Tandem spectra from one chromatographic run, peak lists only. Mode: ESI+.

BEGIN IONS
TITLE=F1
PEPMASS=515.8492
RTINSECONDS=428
103.0425 43
117.0947 38
131.0764 40
317.1605 42
375.1997 42
433.2505 41
482.3143 100
482.8232 48
483.3216 39
489.3191 66
491.2916 51
513.3462 78
514.2615 85
514.3101 36
END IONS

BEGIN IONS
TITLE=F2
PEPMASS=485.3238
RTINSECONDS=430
131.0800 23
149.1031 53
289.1503 23
307.1637 50
389.2145 50
431.3418 24
439.2200 33
443.3511 28
447.2538 22
482.2918 28
482.3335 86
482.7896 29
483.2994 50
483.3393 100
END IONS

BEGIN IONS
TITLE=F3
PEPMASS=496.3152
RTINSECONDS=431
116.0773 5
117.0585 1
155.0134 2
184.0769 2
194.0947 1
331.1732 2
389.2172 2
447.2630 2
460.2971 2
467.3089 7
467.8104 2
468.3115 3
494.3472 2
496.3131 100
END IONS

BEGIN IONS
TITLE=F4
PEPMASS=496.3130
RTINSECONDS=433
108.0932 1
109.1073 2
117.0615 2
159.1216 1
165.0972 2
371.2386 2
389.2175 2
447.2604 3
460.3039 4
467.3135 4
467.8225 2
493.2680 2
493.3010 2
496.3144 100
END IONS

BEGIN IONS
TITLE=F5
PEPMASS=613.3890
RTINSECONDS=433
103.0799 2
131.0748 11
132.0790 1
189.1164 1
230.1214 1
242.1495 1
259.1423 2
327.1791 1
577.3770 25
577.8751 16
578.3782 7
609.3770 1
611.3724 1
613.3868 100
END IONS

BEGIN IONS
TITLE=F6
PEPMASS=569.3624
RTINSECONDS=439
103.0435 1
117.0957 2
131.0761 2
142.9421 1
165.0945 1
175.1375 1
233.1777 1
419.2317 2
477.2719 1
533.3527 2
533.8538 2
540.3603 2
540.8579 1
569.3616 100
END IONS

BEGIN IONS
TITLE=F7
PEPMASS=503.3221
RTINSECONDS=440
122.0315 4
131.0748 8
145.1037 2
173.0865 2
230.1211 3
327.1844 2
443.2687 2
467.3110 47
467.8133 31
468.3152 8
500.3890 2
501.3292 3
501.3590 3
503.3228 100
END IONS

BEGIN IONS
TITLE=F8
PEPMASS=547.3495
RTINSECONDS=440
103.0439 2
117.0966 2
175.1369 2
375.2009 2
433.2462 1
487.2788 2
491.2846 1
505.3249 2
511.3386 4
511.8378 3
518.3481 2
518.8514 2
523.3301 1
547.3485 100
END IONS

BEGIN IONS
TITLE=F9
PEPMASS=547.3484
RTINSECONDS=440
103.0423 1
117.0964 3
175.1388 2
317.1620 2
375.2023 2
433.2440 3
487.2828 2
491.2875 1
505.3214 1
511.3390 3
511.8353 1
518.3462 2
518.8526 2
547.3472 100
END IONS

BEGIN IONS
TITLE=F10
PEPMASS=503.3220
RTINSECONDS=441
122.0320 6
131.0760 9
145.1050 2
157.1049 2
164.0417 3
201.1031 4
230.1209 2
467.3108 45
467.8124 28
468.3152 6
500.3789 2
501.3246 3
501.3554 5
503.3219 100
END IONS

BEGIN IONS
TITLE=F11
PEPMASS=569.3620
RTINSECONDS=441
99.0878 1
103.0433 1
117.0964 2
165.0963 2
175.1364 1
361.1869 1
419.2259 1
477.2726 1
533.3517 2
533.8533 1
535.3077 2
540.3643 3
540.8581 1
569.3613 100
END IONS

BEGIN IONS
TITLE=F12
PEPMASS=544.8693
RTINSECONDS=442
103.0444 56
117.0955 66
317.1617 60
375.2009 100
433.2473 83
487.2814 49
491.2820 65
505.3256 64
511.3420 92
511.8329 44
518.3469 98
518.8453 51
523.3318 58
543.3681 33
END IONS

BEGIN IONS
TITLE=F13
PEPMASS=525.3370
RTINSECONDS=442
104.1116 10
117.0972 2
125.0039 3
131.0738 3
175.1415 2
184.0775 47
185.0820 3
341.3058 5
489.3259 6
489.8213 3
496.3319 5
496.8309 3
506.3612 4
525.3361 100
END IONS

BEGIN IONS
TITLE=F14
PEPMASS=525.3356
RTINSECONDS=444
86.1030 2
104.1132 4
125.0068 2
184.0777 33
185.0829 3
258.1138 2
331.1759 2
341.3092 3
389.2187 2
447.2655 2
496.3295 5
496.8311 2
497.3375 2
525.3348 100
END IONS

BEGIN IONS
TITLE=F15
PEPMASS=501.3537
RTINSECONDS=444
99.0875 3
117.0986 3
131.0743 5
201.1025 3
467.3105 28
467.8133 21
468.3121 4
498.3564 4
499.3315 13
499.3737 20
501.3556 100
END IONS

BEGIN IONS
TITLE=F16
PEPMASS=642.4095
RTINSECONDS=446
103.0804 4
131.0756 18
133.0912 3
165.0952 29
166.0981 4
199.0252 4
346.2726 3
469.3659 41
470.3705 9
606.3998 19
606.8979 12
607.4016 7
607.8997 3
642.4086 100
END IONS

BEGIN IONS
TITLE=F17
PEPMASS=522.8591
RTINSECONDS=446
86.1011 6
104.1117 22
115.0827 5
117.0600 11
117.0952 10
131.0740 6
184.0777 100
331.1749 6
389.2186 13
447.2570 12
496.3318 41
496.8283 9
505.2910 6
521.3076 7
END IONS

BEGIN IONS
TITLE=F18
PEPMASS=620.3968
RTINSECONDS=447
103.0801 2
117.0929 2
131.0752 21
132.0776 1
175.1377 1
230.1217 2
327.1875 2
540.0039 1
584.3878 24
584.8856 16
585.3882 7
585.8934 2
617.3906 1
620.3956 100
END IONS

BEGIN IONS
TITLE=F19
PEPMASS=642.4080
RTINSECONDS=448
103.0813 2
117.0956 4
131.0752 8
165.0955 15
175.1368 3
199.0269 3
429.3777 2
469.3680 20
470.3717 6
606.3972 12
606.9019 7
607.4067 2
639.3838 1
642.4086 100
END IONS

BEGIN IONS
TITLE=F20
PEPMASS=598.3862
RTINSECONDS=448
103.0806 2
117.0946 1
131.0748 10
175.1381 1
189.1181 1
201.0965 1
279.2326 1
288.1638 1
403.2323 2
562.3734 19
562.8732 12
563.3782 4
579.3917 1
598.3825 100
END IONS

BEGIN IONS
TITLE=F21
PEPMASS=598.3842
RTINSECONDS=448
99.0846 1
103.0454 1
103.0813 3
117.0951 3
131.0752 9
175.1391 3
230.1226 1
562.3722 17
562.8713 15
563.3746 5
563.8785 1
569.3830 1
569.8925 2
598.3810 100
END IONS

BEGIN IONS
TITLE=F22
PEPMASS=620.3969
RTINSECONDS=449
103.0809 2
117.0956 3
131.0748 7
165.0936 1
175.1371 2
233.1753 1
313.2007 1
540.0070 1
584.3827 8
584.8862 9
585.3907 3
617.3708 2
617.4149 2
620.3945 100
END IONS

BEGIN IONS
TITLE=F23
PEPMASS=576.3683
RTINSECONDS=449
117.0957 2
118.0993 1
131.0747 12
132.0790 2
175.1364 1
201.0951 1
247.1564 1
443.2619 1
540.2944 2
540.3564 23
540.8583 14
541.3611 5
573.3624 3
576.3694 100
END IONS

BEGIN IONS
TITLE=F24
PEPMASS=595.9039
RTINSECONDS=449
103.0463 10
103.0824 13
117.0957 25
131.0745 73
151.0781 11
175.1374 20
230.1201 11
477.2689 10
562.3705 100
562.8740 48
563.3792 25
592.3759 10
593.3529 11
594.2902 10
END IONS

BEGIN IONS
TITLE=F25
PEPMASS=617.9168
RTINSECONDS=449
103.0792 15
115.0780 21
117.0955 49
131.0748 45
133.0898 12
175.1352 25
233.1777 29
405.2132 11
540.0070 13
584.3845 100
584.8861 65
591.3946 31
591.8959 18
615.3851 23
END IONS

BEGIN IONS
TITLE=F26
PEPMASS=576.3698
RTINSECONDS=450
103.0795 1
117.0967 3
131.0734 6
175.1461 1
201.1031 2
230.1227 2
233.1783 1
375.1988 1
433.2395 1
540.3598 11
540.8573 7
541.3744 2
574.3726 1
576.3680 100
END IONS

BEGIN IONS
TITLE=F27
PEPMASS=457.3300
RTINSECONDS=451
107.0922 6
109.1066 6
121.1063 9
123.1199 5
135.1208 10
147.1199 5
149.1019 8
151.0809 8
165.0954 36
175.1201 5
455.3369 30
457.3285 100
END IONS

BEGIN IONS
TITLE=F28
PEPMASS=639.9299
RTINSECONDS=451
117.0961 51
131.0745 46
165.0953 100
175.1383 44
233.1794 25
371.2396 25
391.1942 26
606.3944 60
606.8630 24
606.8987 27
613.4071 26
613.9073 23
636.4203 91
636.9214 25
END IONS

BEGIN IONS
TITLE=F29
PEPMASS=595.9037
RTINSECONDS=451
99.0863 42
103.0444 34
117.0964 100
131.0756 66
175.1381 82
255.1593 35
291.2214 28
313.2001 27
419.2321 30
562.3708 93
562.8748 47
569.3808 65
569.8772 49
593.3487 33
END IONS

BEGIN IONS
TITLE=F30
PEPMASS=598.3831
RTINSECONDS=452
103.0450 1
115.0792 1
117.0956 3
131.0759 2
175.1381 2
361.1890 1
419.2254 1
477.2679 1
535.3121 1
562.3713 3
562.8674 1
569.3791 2
569.8804 2
598.3821 100
END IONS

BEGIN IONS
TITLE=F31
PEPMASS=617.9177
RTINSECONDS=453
103.0448 25
117.0957 100
131.0750 25
175.1393 56
233.1775 23
405.2086 24
463.2539 29
521.2892 22
579.3337 33
584.3877 43
584.8807 33
591.3950 56
614.4069 25
616.3576 36
END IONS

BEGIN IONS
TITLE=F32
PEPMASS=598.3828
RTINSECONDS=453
99.0877 1
103.0441 1
115.0793 1
117.0959 3
175.1374 2
361.1833 1
419.2288 2
477.2687 1
535.3094 1
562.3704 2
569.3802 3
569.8828 2
593.3517 2
598.3826 100
END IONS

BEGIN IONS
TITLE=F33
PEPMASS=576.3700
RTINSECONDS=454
103.0446 1
117.0955 2
175.1366 2
233.1800 1
276.0707 1
375.2016 2
433.2462 1
491.2806 1
540.3624 1
540.8588 1
547.3667 2
547.8621 1
548.3742 1
576.3694 100
END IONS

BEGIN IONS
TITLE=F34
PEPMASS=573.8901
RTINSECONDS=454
103.0439 68
117.0965 89
131.0741 37
175.1380 49
233.1794 35
313.2032 29
375.1999 88
433.2471 82
491.2812 33
540.3611 74
540.8666 45
547.3694 100
547.8769 45
549.3323 58
END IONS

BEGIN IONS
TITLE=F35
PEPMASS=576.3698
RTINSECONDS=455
103.0438 1
108.0913 1
117.0956 3
175.1371 2
317.1592 1
375.2025 2
433.2398 2
491.2850 2
540.3499 1
547.3656 2
547.8691 2
549.3238 1
573.3649 1
576.3689 100
END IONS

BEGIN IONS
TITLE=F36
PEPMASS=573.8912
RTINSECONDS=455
103.0436 45
117.0954 73
157.1273 34
161.0858 35
175.1364 77
233.1781 49
317.1566 40
375.2026 95
433.2475 85
491.2890 44
540.3618 87
547.3627 100
547.8698 61
549.3268 50
END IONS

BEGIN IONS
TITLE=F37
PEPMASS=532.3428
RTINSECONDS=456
117.0962 3
131.0753 7
175.1351 2
201.1056 2
389.2505 2
496.3326 43
496.8353 22
497.3368 8
497.8397 3
532.3412 100
END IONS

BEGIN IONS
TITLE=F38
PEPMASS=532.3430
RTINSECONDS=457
117.0947 3
131.0755 9
496.3329 34
496.8347 15
497.3305 9
532.3417 100
END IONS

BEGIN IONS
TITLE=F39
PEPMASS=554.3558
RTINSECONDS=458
117.0959 2
131.0752 2
175.1382 2
313.2012 1
331.1789 1
389.2180 2
447.2665 1
505.3041 2
516.3563 1
518.8483 1
525.3541 7
525.8557 3
526.3586 1
554.3565 100
END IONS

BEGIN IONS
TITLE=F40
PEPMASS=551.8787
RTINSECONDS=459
87.0490 16
117.0621 26
117.0960 32
175.1377 43
233.1772 22
331.1794 22
389.2194 34
389.2526 21
447.2577 30
505.3052 20
518.3416 15
525.3534 100
525.8589 39
550.3357 17
END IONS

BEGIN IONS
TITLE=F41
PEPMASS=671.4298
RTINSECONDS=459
81.0389 2
87.0528 3
103.0816 3
117.0964 6
131.0749 17
132.0779 2
233.1770 3
279.2378 2
313.1976 1
635.4163 13
635.9234 10
636.4185 5
668.4033 2
671.4280 100
END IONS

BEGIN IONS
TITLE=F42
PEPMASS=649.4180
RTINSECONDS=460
103.0449 1
103.0804 2
115.0824 2
117.0955 4
131.0756 15
175.1375 4
189.1140 2
335.2580 6
613.4041 13
613.9042 10
614.4072 4
614.8997 1
646.4653 2
649.4161 100
END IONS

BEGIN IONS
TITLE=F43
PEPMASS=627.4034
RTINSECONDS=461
99.0862 1
103.0816 2
117.0959 2
131.0748 13
175.1385 3
189.1151 1
327.1885 1
477.2738 1
567.3671 2
591.3915 12
591.8969 12
592.3978 4
598.4014 1
627.4023 100
END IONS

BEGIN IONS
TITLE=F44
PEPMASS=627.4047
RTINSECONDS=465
87.0500 1
117.0956 4
131.0749 1
175.1376 3
331.2141 1
361.1888 1
419.2285 2
477.2688 2
535.3152 1
591.4014 1
591.8975 1
598.3931 2
598.9001 2
627.4038 100
END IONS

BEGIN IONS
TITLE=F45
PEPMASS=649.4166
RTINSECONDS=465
87.0498 1
99.0852 1
117.0968 4
175.1361 3
335.2566 4
347.1697 1
389.2532 1
405.2104 1
521.2941 2
579.3378 1
620.4111 2
620.9114 2
637.3798 2
649.4163 100
END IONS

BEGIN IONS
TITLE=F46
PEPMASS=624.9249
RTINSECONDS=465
103.0449 20
117.0957 62
175.1364 57
233.1790 25
361.1855 24
389.2536 20
419.2251 28
477.2690 21
535.3110 25
591.3924 17
593.3564 17
598.3989 33
598.9048 37
622.0272 100
END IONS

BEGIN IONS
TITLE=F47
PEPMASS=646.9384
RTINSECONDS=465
99.0866 31
103.0442 36
117.0963 100
175.1379 75
233.1820 32
331.2272 51
335.2585 53
405.2110 32
471.3795 33
521.2986 29
579.3432 31
620.4170 58
637.3770 34
643.4293 52
END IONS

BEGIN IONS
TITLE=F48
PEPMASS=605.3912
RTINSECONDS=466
87.0500 1
99.0859 1
103.0439 1
117.0966 2
157.1257 1
165.0962 5
175.1359 2
375.2034 2
433.2440 2
491.2869 1
549.3250 1
569.3768 2
576.3904 2
605.3910 100
END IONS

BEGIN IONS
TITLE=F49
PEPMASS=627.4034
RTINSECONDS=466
87.0493 1
103.0443 2
117.0960 4
157.1089 2
175.1378 2
233.1797 1
361.1839 1
419.2256 2
477.2707 2
535.3114 1
593.3510 1
598.4001 2
598.9006 1
627.4026 100
END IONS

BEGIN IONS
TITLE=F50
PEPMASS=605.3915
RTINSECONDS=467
103.0445 2
108.0935 1
117.0950 2
165.0952 5
175.1370 3
233.1798 1
255.1568 1
375.2027 2
433.2437 2
491.2780 1
549.3246 2
576.3890 2
576.8879 1
605.3904 100
END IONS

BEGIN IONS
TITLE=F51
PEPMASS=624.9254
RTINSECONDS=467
87.0506 25
103.0446 33
117.0967 81
157.1296 21
175.1388 42
233.1787 21
361.1863 26
419.2286 27
477.2680 41
535.3072 21
598.3973 29
598.8981 29
621.4164 26
622.0332 100
END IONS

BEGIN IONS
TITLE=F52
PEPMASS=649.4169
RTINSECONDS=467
117.0959 3
131.0767 2
157.1062 2
175.1370 5
313.2088 2
335.2578 7
405.2160 2
463.2533 2
471.3824 3
579.3354 2
620.4106 3
637.3817 2
647.4524 2
649.4161 100
END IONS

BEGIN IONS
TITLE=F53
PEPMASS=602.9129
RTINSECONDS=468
99.0853 25
103.0447 37
117.0954 71
157.1086 23
161.0859 24
175.1373 60
233.1786 35
317.1603 30
389.2542 33
433.2415 40
491.2879 33
549.3228 36
576.3926 100
576.8895 31
END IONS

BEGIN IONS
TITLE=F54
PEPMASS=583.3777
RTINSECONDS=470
117.0962 2
131.0773 2
175.1368 2
331.1778 2
389.2193 1
389.2563 1
447.2620 1
487.3271 1
505.3011 2
528.0143 1
554.3765 4
554.8757 3
563.3460 1
583.3769 100
END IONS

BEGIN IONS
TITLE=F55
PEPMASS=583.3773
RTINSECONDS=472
117.0609 2
117.0956 3
145.0913 1
175.1385 3
331.1813 2
389.2188 2
389.2534 1
447.2578 2
505.2975 2
554.3759 4
554.8776 4
555.3816 1
563.3506 1
583.3773 100
END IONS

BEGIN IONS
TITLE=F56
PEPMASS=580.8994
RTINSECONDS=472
117.0949 45
157.1084 30
175.1373 35
233.1755 25
371.2419 21
389.2150 31
447.2615 35
505.2962 37
547.3639 24
554.3717 100
554.8731 63
555.3752 28
563.3452 28
579.3547 35
END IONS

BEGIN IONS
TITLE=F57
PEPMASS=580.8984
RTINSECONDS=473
115.0816 26
117.0595 22
117.0969 41
175.1008 19
175.1389 44
331.1722 29
389.2197 34
447.2538 27
505.3012 21
554.3746 100
554.8748 60
563.3467 21
577.3832 19
579.3574 17
END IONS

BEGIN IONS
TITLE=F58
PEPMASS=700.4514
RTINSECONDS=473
108.0888 1
117.0965 3
131.0748 3
157.1089 2
175.1381 4
186.1298 2
233.1789 3
313.1962 1
389.2554 2
391.1946 2
623.3607 1
664.4355 3
681.4104 1
700.4507 100
END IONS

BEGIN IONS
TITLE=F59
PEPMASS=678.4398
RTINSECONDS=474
115.0805 2
117.0968 3
131.0751 2
175.1368 6
186.1295 1
233.1763 3
255.1602 1
642.4280 5
642.9240 3
643.4374 3
649.4415 2
649.9332 1
675.4210 1
678.4371 100
END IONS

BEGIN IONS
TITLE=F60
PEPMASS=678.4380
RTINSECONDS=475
103.0426 2
108.0891 2
117.0955 4
131.0755 3
175.1367 4
176.1422 2
233.1782 2
313.2029 2
331.2116 1
521.2994 1
637.3775 2
642.4260 2
643.4338 2
678.4365 100
END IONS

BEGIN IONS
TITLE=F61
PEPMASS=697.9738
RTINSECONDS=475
103.0445 31
115.0806 37
117.0960 100
131.0750 24
157.1090 34
175.1374 86
186.1290 26
233.1784 46
291.2156 25
623.3564 27
671.4477 34
681.4037 29
694.4610 55
694.9570 30
END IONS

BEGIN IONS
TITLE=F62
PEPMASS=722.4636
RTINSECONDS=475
81.0369 2
99.0868 3
103.0441 2
115.0797 2
117.0962 7
157.1087 2
175.1355 4
186.1281 2
233.1775 2
377.1828 2
447.2910 2
609.3461 2
667.3913 3
722.4624 100
END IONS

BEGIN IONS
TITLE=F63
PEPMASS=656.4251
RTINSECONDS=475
99.0850 1
115.0807 1
117.0962 4
131.0737 2
157.1077 1
175.1372 4
233.1780 1
389.2476 1
419.2234 1
620.4122 3
620.9194 2
627.4277 2
651.3956 1
656.4232 100
END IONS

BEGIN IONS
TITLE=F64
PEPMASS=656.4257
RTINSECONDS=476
87.0498 2
103.0437 2
117.0958 5
175.1395 3
313.2030 1
361.1852 2
371.2462 1
389.2506 1
419.2245 1
535.3112 1
620.4113 2
627.4280 2
651.3922 2
656.4237 100
END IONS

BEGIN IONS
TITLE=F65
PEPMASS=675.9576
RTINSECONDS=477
103.0450 38
117.0956 100
157.1080 37
157.1271 30
175.1365 60
186.1289 26
233.1776 24
313.1982 33
347.1695 28
405.2145 27
463.2512 35
521.2960 28
649.4360 26
672.4500 37
END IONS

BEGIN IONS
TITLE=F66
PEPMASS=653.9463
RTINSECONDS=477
108.0901 32
117.0964 100
157.1074 36
157.1254 37
175.1366 99
233.1768 43
361.1882 51
419.2238 34
477.2674 35
535.3104 48
593.3556 48
627.4223 66
627.9216 36
651.3988 41
END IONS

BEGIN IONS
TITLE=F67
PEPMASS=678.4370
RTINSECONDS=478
103.0452 2
117.0960 5
157.1084 2
175.1374 2
186.1280 2
233.1806 2
389.2503 2
405.2129 2
447.2896 2
463.2583 2
637.3810 2
649.4372 2
649.9354 2
678.4374 100
END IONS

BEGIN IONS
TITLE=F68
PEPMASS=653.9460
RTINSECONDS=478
103.0446 38
117.0962 100
175.1373 93
186.1286 34
205.1116 40
233.1779 35
361.1858 45
389.2549 41
419.2276 41
477.2690 37
535.3104 49
627.4236 52
627.9216 41
651.3953 54
END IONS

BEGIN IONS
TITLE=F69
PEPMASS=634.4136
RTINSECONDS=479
103.0452 3
117.0962 5
157.1282 2
175.1370 3
233.1783 2
317.1599 1
389.2534 1
433.2461 3
491.2857 2
549.3243 1
605.4103 2
605.9152 2
607.3667 2
634.4111 100
END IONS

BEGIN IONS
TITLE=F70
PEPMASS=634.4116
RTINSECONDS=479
103.0449 2
117.0960 3
175.1374 3
233.1787 1
313.2033 1
375.2021 2
389.2499 1
433.2421 2
491.2830 2
549.3246 1
605.4057 2
605.9087 3
607.3640 2
634.4119 100
END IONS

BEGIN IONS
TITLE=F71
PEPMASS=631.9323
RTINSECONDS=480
87.0504 32
103.0442 38
115.0808 30
117.0960 81
157.1270 32
175.1374 100
375.2040 46
389.2560 30
433.2444 33
491.2832 39
549.3251 46
605.4086 61
605.9066 38
607.3694 40
END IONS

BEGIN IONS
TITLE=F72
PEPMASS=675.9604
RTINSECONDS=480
103.0447 37
103.0812 15
117.0968 60
131.0760 20
175.1380 29
186.1268 19
233.1801 28
389.2519 27
521.2941 24
637.3793 31
649.9382 19
672.4534 100
672.9341 35
673.4598 19
END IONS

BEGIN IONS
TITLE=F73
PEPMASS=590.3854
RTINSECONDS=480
117.0972 5
131.0760 8
175.1356 3
313.1987 3
389.2530 3
411.3653 5
447.2942 3
532.6805 3
554.3736 38
554.8755 22
555.3734 10
555.8741 3
587.4128 3
590.3834 100
END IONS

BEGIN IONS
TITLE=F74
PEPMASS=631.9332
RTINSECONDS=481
103.0443 48
117.0973 100
157.1115 36
175.1363 38
233.1789 39
389.2524 24
433.2463 73
491.2819 43
549.3228 34
598.9041 23
605.4033 41
607.3653 39
628.4247 27
628.9197 26
END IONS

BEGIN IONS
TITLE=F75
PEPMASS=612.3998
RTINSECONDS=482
99.0869 1
117.0965 4
131.0764 3
157.1257 2
175.1373 3
331.2104 2
389.2510 1
447.2611 3
563.3492 2
576.3931 3
583.3989 3
583.8983 3
584.3986 2
612.3976 100
END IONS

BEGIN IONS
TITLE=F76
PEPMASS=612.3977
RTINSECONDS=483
117.0607 1
117.0961 4
131.0746 2
157.1069 1
175.1371 4
331.2102 2
389.2181 2
389.2544 2
505.3023 2
563.3504 1
583.3958 5
583.9003 2
584.4052 2
612.3987 100
END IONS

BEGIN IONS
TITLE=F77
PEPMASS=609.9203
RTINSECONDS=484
117.0597 31
117.0965 92
157.1243 33
233.1791 43
255.1626 33
313.2018 33
331.2109 37
389.2151 36
447.2604 51
447.2942 32
563.3424 46
583.3946 100
583.8983 76
607.0610 30
END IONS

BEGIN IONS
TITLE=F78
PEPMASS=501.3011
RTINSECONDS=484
197.0876 1
481.3339 2
498.3165 2
498.3582 3
499.3413 66
501.3000 100
END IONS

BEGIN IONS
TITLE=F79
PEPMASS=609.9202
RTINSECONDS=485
117.0596 74
117.0957 73
157.1264 31
175.1382 63
233.1787 46
313.2002 35
331.1752 32
389.2172 47
447.2593 58
505.3002 41
563.3393 37
583.3964 100
583.8962 63
607.3980 37
END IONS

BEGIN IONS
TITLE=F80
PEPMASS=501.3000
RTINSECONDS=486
481.3307 3
483.3376 1
498.3637 4
499.3430 100
501.3009 80
END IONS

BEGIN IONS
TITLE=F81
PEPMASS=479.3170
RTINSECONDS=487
95.0903 16
109.1066 8
133.1060 12
135.1211 20
136.1248 9
165.0956 69
187.0820 10
189.1665 10
197.0837 37
205.1280 10
239.1169 11
395.2974 11
477.3022 17
479.3177 100
END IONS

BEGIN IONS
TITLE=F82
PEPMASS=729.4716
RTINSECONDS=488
115.0807 2
117.0957 6
157.1063 2
157.1276 2
175.1385 6
233.1801 2
313.2036 2
389.2520 2
391.1945 3
449.2394 2
565.3198 2
681.4066 2
700.4694 2
729.4719 100
END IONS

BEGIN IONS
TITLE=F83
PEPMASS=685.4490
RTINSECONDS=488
108.0914 1
117.0953 4
157.1277 1
175.1373 4
205.1104 1
233.1766 2
361.1853 2
389.2527 2
419.2289 2
477.2683 2
535.3126 2
593.3527 2
651.3921 2
685.4453 100
END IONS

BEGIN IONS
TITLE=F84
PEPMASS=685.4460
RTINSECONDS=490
103.0443 2
117.0957 4
175.1380 3
233.1777 2
313.2025 2
361.1831 2
389.2533 2
419.2269 2
447.2976 2
477.2686 2
535.3120 2
593.3516 2
651.3942 3
685.4451 100
END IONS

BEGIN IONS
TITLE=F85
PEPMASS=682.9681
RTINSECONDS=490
99.0863 31
103.0455 36
117.0958 100
157.1273 34
175.1376 95
233.1798 35
419.2317 32
447.2950 30
477.2621 28
535.3082 40
593.3463 31
651.3936 32
656.4436 36
679.4584 40
END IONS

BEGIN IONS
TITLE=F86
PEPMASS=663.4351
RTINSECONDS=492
103.0448 2
117.0968 4
157.1287 2
175.1381 3
233.1798 2
375.2003 2
389.2548 2
433.2438 2
447.2989 2
491.2801 2
549.3300 2
607.3660 2
661.4617 2
663.4323 100
END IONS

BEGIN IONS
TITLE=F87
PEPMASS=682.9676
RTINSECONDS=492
103.0451 40
115.0798 28
117.0960 100
175.1367 83
186.1275 39
233.1769 61
313.2023 33
361.1878 35
419.2279 38
535.3160 29
593.3553 51
651.4010 39
679.4555 66
679.9647 40
END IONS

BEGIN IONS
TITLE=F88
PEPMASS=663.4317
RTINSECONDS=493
103.0441 2
117.0964 7
157.1284 1
175.1380 4
186.1287 2
233.1794 2
375.2005 2
433.2477 3
447.2968 2
491.2859 2
607.3660 2
634.4280 1
661.4703 2
663.4334 100
END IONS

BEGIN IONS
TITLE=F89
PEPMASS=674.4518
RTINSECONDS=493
89.0646 25
115.0801 42
117.0957 51
147.0707 30
175.1368 48
233.1820 26
361.1906 28
389.2528 21
535.3076 21
593.3610 24
615.4075 32
670.9288 75
671.4218 100
671.9186 38
END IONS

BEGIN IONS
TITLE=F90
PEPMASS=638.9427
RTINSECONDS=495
117.0969 97
175.1380 100
331.2131 46
389.2194 50
389.2517 38
447.2572 35
505.3047 59
563.3471 41
581.7147 36
612.4186 70
612.9208 77
621.3820 50
635.4337 34
635.7335 37
END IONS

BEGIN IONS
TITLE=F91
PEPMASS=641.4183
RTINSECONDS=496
117.0589 2
117.0969 4
175.1379 3
233.1797 2
389.2167 3
389.2530 2
447.2592 2
505.3070 2
563.3445 2
612.4174 3
612.9141 3
613.4223 1
621.3854 1
641.4189 100
END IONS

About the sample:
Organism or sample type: Mus musculus
Acquired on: impact
Preparation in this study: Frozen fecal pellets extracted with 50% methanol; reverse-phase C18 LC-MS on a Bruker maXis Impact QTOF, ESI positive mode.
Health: Chagas disease (infected)
Material: feces
Infection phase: post
Extract: 50% methanol
Treatment: Trypanosoma cruzi infection (CL+Luc)
Time: day 49 post-infection
Method: LC-MS C18 positive ESI, maXis Impact
Latitude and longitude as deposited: 32.84 N, 117.26 W
Keywords: Chagas, fecal, Trypanosoma cruzi
Accession: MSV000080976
